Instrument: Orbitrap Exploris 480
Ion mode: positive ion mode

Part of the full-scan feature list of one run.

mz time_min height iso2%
356.071 0.31 3.5e4 -
379.209 0.31 3.1e4 -
371.204 0.31 2.9e4 -
396.258 0.31 2.7e4 -
351.227 0.31 2.7e4 -
391.972 0.31 2.4e4 -
357.314 0.31 2.3e4 -
356.916 0.31 2.3e4 -
351.140 0.31 1.9e4 -
394.313 0.32 1.1e5 -
389.216 0.32 9.7e4 -
399.198 0.32 9.5e4 -
373.271 0.32 8.9e4 -
351.178 0.32 7.6e4 -
351.192 0.32 7.2e4 -
376.732 0.32 5.6e4 -
387.136 0.32 4.9e4 -
385.148 0.32 4.8e4 -
357.188 0.32 4.7e4 -
361.379 0.32 4.2e4 -
375.277 0.32 4.0e4 -
350.950 0.32 4.0e4 -
385.059 0.32 3.5e4 -
352.283 0.32 3.4e4 -
366.838 0.32 3.3e4 -
397.255 0.32 3.1e4 -
354.409 0.32 3.0e4 -
396.274 0.32 2.9e4 -
373.310 0.32 2.8e4 -
350.938 0.32 2.5e4 -
389.177 0.32 2.4e4 -
396.346 0.32 2.0e4 -
371.081 0.32 1.9e4 -
361.182 0.33 1.1e5 -
395.960 0.33 1.0e5 -
360.839 0.33 9.8e4 -
364.357 0.33 6.4e4 -
367.247 0.33 6.4e4 -
387.198 0.33 5.1e4 -
361.163 0.33 4.9e4 -
397.172 0.33 4.1e4 -
362.817 0.33 3.2e4 -
368.977 0.33 3.0e4 -
378.248 0.33 2.9e4 -
398.291 0.33 1.9e4 -
356.136 0.33 1.7e4 -
367.066 0.34 8.2e4 -
368.352 0.34 7.7e4 -
357.203 0.34 6.9e4 -
357.276 0.34 6.3e4 -
388.392 0.34 5.4e4 -
350.167 0.34 5.1e4 -
369.151 0.34 5.1e4 -
375.214 0.34 4.9e4 -
357.218 0.34 4.8e4 -
354.300 0.34 4.2e4 -
380.696 0.34 3.7e4 -
387.909 0.34 3.7e4 -
392.993 0.34 2.4e4 -
396.222 0.34 2.4e4 -
382.950 0.34 2.4e4 -
394.702 0.34 2.3e4 -
355.299 0.34 2.1e4 -
371.182 0.34 2.0e4 -
371.102 0.36 1.1e5 -
395.277 0.36 8.3e4 -
360.150 0.36 7.8e4 -
357.299 0.36 7.2e4 -
385.234 0.36 6.6e4 -
359.169 0.36 6.3e4 -
381.224 0.36 4.1e4 -
354.770 0.36 3.4e4 -
382.334 0.36 2.9e4 -
399.288 0.36 2.8e4 -
370.830 0.36 2.6e4 -
364.724 0.36 2.4e4 -
387.102 0.36 2.3e4 -
360.820 0.36 2.1e4 -
445.313 0.39 6.8e4 -
428.213 0.39 4.9e4 -
404.256 0.39 4.5e4 -
447.848 0.39 3.8e4 -
444.336 0.39 3.7e4 -
411.162 0.39 2.8e4 -
424.343 0.39 2.2e4 -
445.239 0.39 1.8e4 -
420.005 0.39 1.5e4 -
428.790 0.39 1.5e4 -
415.434 0.39 1.4e4 -
405.022 0.39 1.2e4 -
402.359 0.40 1.1e5 -
430.697 0.40 7.2e4 -
430.374 0.40 4.6e4 -
410.287 0.40 4.6e4 -
423.345 0.40 4.5e4 -
426.218 0.40 4.1e4 -
403.378 0.40 3.8e4 -
401.154 0.40 3.0e4 -
412.267 0.40 2.6e4 -
402.235 0.40 2.4e4 -
405.371 0.40 2.2e4 -
432.309 0.40 2.2e4 -
414.357 0.40 2.1e4 -
444.301 0.40 2.0e4 -
435.307 0.40 1.7e4 -
428.235 0.40 1.5e4 -
419.126 0.40 1.5e4 -
416.872 0.40 1.4e4 -
416.723 0.40 1.2e4 -
428.355 0.40 1.1e4 -
417.188 0.40 1.1e4 -
421.403 0.40 1.0e4 -
424.303 0.42 6.6e4 -
401.216 0.42 6.1e4 -
428.397 0.42 4.6e4 -
435.905 0.42 3.6e4 -
417.310 0.42 3.6e4 -
428.306 0.42 3.2e4 -
435.287 0.42 2.7e4 -
445.222 0.42 2.5e4 -
443.145 0.42 2.4e4 -
419.388 0.42 2.3e4 -
425.325 0.42 1.8e4 -
400.248 0.42 1.6e4 -
433.292 0.42 1.6e4 -
440.381 0.42 1.6e4 -
408.419 0.42 1.5e4 -
444.648 0.42 1.5e4 -
407.845 0.42 1.4e4 -
430.284 0.42 1.4e4 -
449.234 0.42 1.3e4 -
436.688 0.42 1.2e4 -
416.373 0.42 1.1e4 -
418.779 0.42 1.0e4 -
430.176 0.42 9.4e3 -
415.303 0.43 5.7e4 -
436.303 0.43 4.9e4 -
402.254 0.43 4.5e4 -
422.245 0.43 4.2e4 -
433.365 0.43 3.6e4 -
438.300 0.43 3.0e4 -
427.339 0.43 2.9e4 -
436.414 0.43 2.7e4 -
434.362 0.43 2.6e4 -
428.287 0.43 2.4e4 -
430.265 0.43 2.4e4 -
445.277 0.43 2.4e4 -
424.960 0.43 2.1e4 -
405.006 0.43 1.9e4 -
402.881 0.43 1.7e4 -
445.100 0.43 1.7e4 -
426.139 0.43 1.6e4 -
412.306 0.43 1.5e4 -
407.101 0.43 1.3e4 -
418.663 0.43 1.2e4 -
423.819 0.43 1.2e4 -
434.383 0.43 1.1e4 -
442.328 0.44 8.7e4 -
401.231 0.44 7.4e4 -
449.272 0.44 7.2e4 -
405.188 0.44 6.2e4 -
428.374 0.44 6.1e4 -
419.241 0.44 5.7e4 -
431.237 0.44 5.2e4 -
432.280 0.44 5.0e4 -
420.321 0.44 4.5e4 -
449.359 0.44 3.9e4 -
429.088 0.44 3.7e4 -
425.399 0.44 3.4e4 -
405.911 0.44 3.0e4 -
407.351 0.44 2.6e4 -
417.128 0.44 2.6e4 -
426.341 0.44 2.5e4 -
407.009 0.44 1.8e4 -
448.979 0.44 1.5e4 -
445.182 0.44 1.5e4 -
429.153 0.44 1.3e4 -
444.282 0.44 1.2e4 -
446.163 0.44 1.1e4 -
437.266 0.44 1.1e4 -
443.299 0.45 7.8e4 -
407.276 0.45 7.7e4 -
404.312 0.45 6.3e4 -
408.208 0.45 5.0e4 -
426.320 0.45 4.6e4 -
440.409 0.45 4.1e4 -
432.263 0.45 3.4e4 -
400.328 0.45 3.4e4 -
419.204 0.45 2.9e4 -
439.507 0.45 2.9e4 -
429.281 0.45 2.6e4 -
432.978 0.45 2.5e4 -
447.403 0.45 2.5e4 -
410.234 0.45 2.0e4 -
430.888 0.45 1.7e4 -
438.432 0.45 1.4e4 -
431.205 0.45 1.2e4 -
426.410 0.45 1.2e4 -
440.769 0.45 1.2e4 -
400.361 0.46 7.4e4 -
439.356 0.46 6.4e4 -
426.364 0.46 6.4e4 -
411.307 0.46 6.2e4 -
447.257 0.46 4.5e4 -
405.352 0.46 4.4e4 -
434.906 0.46 3.8e4 -
426.282 0.46 3.4e4 -
420.308 0.46 3.2e4 -
403.209 0.46 2.6e4 -
403.338 0.46 2.4e4 -
402.663 0.46 2.0e4 -
420.776 0.46 1.8e4 -
431.086 0.46 1.6e4 -
449.323 0.46 1.3e4 -
424.655 0.46 1.3e4 -
429.261 0.47 6.9e4 -
423.991 0.47 6.6e4 -
400.379 0.47 6.0e4 -
418.242 0.47 4.2e4 -
425.304 0.47 4.1e4 -
449.288 0.47 3.1e4 -
400.310 0.47 2.9e4 -
433.256 0.47 2.8e4 -
433.943 0.47 2.2e4 -
415.174 0.47 2.0e4 -
445.402 0.47 1.9e4 -
429.957 0.47 1.9e4 -
426.939 0.47 1.6e4 -
412.729 0.47 1.6e4 -
408.961 0.47 1.6e4 -
430.088 0.47 1.5e4 -
416.639 0.47 1.4e4 -
410.677 0.47 1.3e4 -
410.252 0.47 1.3e4 -
427.265 0.47 1.2e4 -
420.382 0.47 8.7e3 -
404.910 0.49 1.0e5 -
438.503 0.49 6.9e4 -
432.694 0.49 6.6e4 -
406.683 0.49 5.8e4 -
417.336 0.49 5.6e4 -
414.430 0.49 4.7e4 -
405.298 0.49 3.9e4 -
405.209 0.49 3.9e4 -
409.344 0.49 3.8e4 -
402.689 0.49 3.6e4 -
426.431 0.49 3.2e4 -
437.435 0.49 2.7e4 -
443.277 0.49 2.6e4 -
406.230 0.49 2.6e4 -
410.472 0.49 2.5e4 -
411.361 0.49 2.4e4 -
418.369 0.49 2.4e4 -
433.203 0.49 2.1e4 -
419.373 0.49 2.1e4 -
444.187 0.49 2.0e4 -
433.402 0.49 1.6e4 -
411.213 0.49 1.6e4 -
410.304 0.49 1.4e4 -
449.002 0.49 1.4e4 -
436.749 0.49 1.3e4 -
422.344 0.50 1.0e5 -
446.296 0.50 1.0e5 -
404.350 0.50 9.8e4 -
409.162 0.50 9.6e4 -
432.238 0.50 7.3e4 -
436.339 0.50 6.9e4 -
430.389 0.50 6.4e4 -
431.263 0.50 6.4e4 -
434.323 0.50 5.1e4 -
410.372 0.50 5.0e4 -
406.250 0.50 4.8e4 -
435.235 0.50 4.7e4 -
426.381 0.50 4.4e4 -
440.321 0.50 4.3e4 -
415.247 0.50 3.9e4 -
436.372 0.50 3.9e4 -
441.318 0.50 3.7e4 -
427.354 0.50 3.6e4 -
433.220 0.50 3.5e4 -
438.282 0.50 3.2e4 -
444.420 0.50 3.1e4 -
437.301 0.50 3.0e4 -
413.284 0.50 2.9e4 -
412.322 0.50 2.7e4 -
426.677 0.50 2.2e4 -
412.341 0.50 2.2e4 -
413.375 0.50 2.2e4 -
432.383 0.50 1.9e4 -
448.174 0.50 1.8e4 -
415.037 0.50 1.7e4 -
400.415 0.50 1.6e4 -
431.182 0.50 1.5e4 -
420.405 0.50 1.3e4 -
422.772 0.50 1.3e4 -
413.194 0.50 1.2e4 -
428.674 0.50 1.2e4 -
444.763 0.50 1.1e4 -
439.200 0.51 1.1e5 -
411.248 0.51 8.5e4 -
425.286 0.51 8.4e4 -
441.371 0.51 7.9e4 -
407.313 0.51 6.6e4 -
438.237 0.51 5.9e4 -
404.946 0.51 5.9e4 -
437.316 0.51 5.5e4 -
418.282 0.51 4.9e4 -
412.401 0.51 4.8e4 -
415.282 0.51 4.5e4 -
403.265 0.51 4.1e4 -
433.382 0.51 3.8e4 -
419.349 0.51 3.7e4 -
416.287 0.51 3.7e4 -
413.091 0.51 3.7e4 -
431.349 0.51 3.4e4 -
443.239 0.51 3.3e4 -
411.325 0.51 3.1e4 -
406.944 0.51 2.9e4 -
429.208 0.51 2.3e4 -
400.201 0.51 2.0e4 -
448.378 0.51 1.9e4 -
447.006 0.51 1.8e4 -
402.915 0.51 1.8e4 -
429.428 0.51 1.4e4 -
441.013 0.51 1.4e4 -
438.259 0.51 1.4e4 -
441.143 0.51 1.2e4 -
408.369 0.52 1.1e5 -
401.374 0.52 1.1e5 -
427.246 0.52 7.3e4 -
400.342 0.52 6.9e4 -
448.667 0.52 6.5e4 -
446.255 0.52 5.9e4 -
446.671 0.52 5.7e4 -
418.328 0.52 5.3e4 -
417.223 0.52 4.5e4 -
441.209 0.52 3.9e4 -
408.680 0.52 3.2e4 -
431.910 0.52 3.0e4 -
425.231 0.52 2.7e4 -
445.366 0.52 2.7e4 -
421.183 0.52 2.5e4 -
442.961 0.52 2.3e4 -
425.061 0.52 2.3e4 -
425.988 0.52 2.3e4 -
413.140 0.52 2.2e4 -
421.256 0.52 2.1e4 -
413.111 0.52 2.0e4 -
400.997 0.52 1.8e4 -
414.875 0.52 1.8e4 -
410.436 0.52 1.8e4 -
446.278 0.52 1.6e4 -
426.467 0.52 1.6e4 -
420.042 0.52 1.5e4 -
433.869 0.52 1.2e4 -
461.336 0.56 9.0e4 -
466.351 0.56 6.9e4 -
450.357 0.56 6.5e4 -
488.363 0.56 5.1e4 -
451.426 0.56 5.1e4 -
458.298 0.56 2.8e4 -
451.339 0.56 2.6e4 -
498.342 0.56 2.5e4 -
480.615 0.56 2.3e4 -
462.274 0.56 2.3e4 -
492.478 0.56 1.8e4 -
467.800 0.56 1.7e4 -
490.344 0.56 1.7e4 -
471.163 0.56 1.6e4 -
473.896 0.56 1.5e4 -
451.251 0.57 1.0e5 -
487.387 0.57 9.8e4 -
463.267 0.57 7.3e4 -
465.350 0.57 5.9e4 -
456.294 0.57 5.6e4 -
460.255 0.57 5.1e4 -
473.850 0.57 4.2e4 -
476.353 0.57 3.3e4 -
477.282 0.57 3.1e4 -
474.393 0.57 3.1e4 -
484.383 0.57 3.0e4 -
477.894 0.57 2.3e4 -
468.229 0.57 2.3e4 -
467.245 0.57 2.1e4 -
494.883 0.57 2.0e4 -
453.522 0.57 1.9e4 -
478.936 0.57 1.6e4 -
480.310 0.57 1.6e4 -
454.213 0.58 1.0e5 -
483.178 0.58 5.3e4 -
496.899 0.58 5.2e4 -
450.255 0.58 5.0e4 -
491.029 0.58 4.8e4 -
499.448 0.58 4.8e4 -
477.333 0.58 4.8e4 -
481.311 0.58 4.5e4 -
463.202 0.58 4.1e4 -
468.442 0.58 3.7e4 -
466.498 0.58 3.7e4 -
499.240 0.58 3.6e4 -
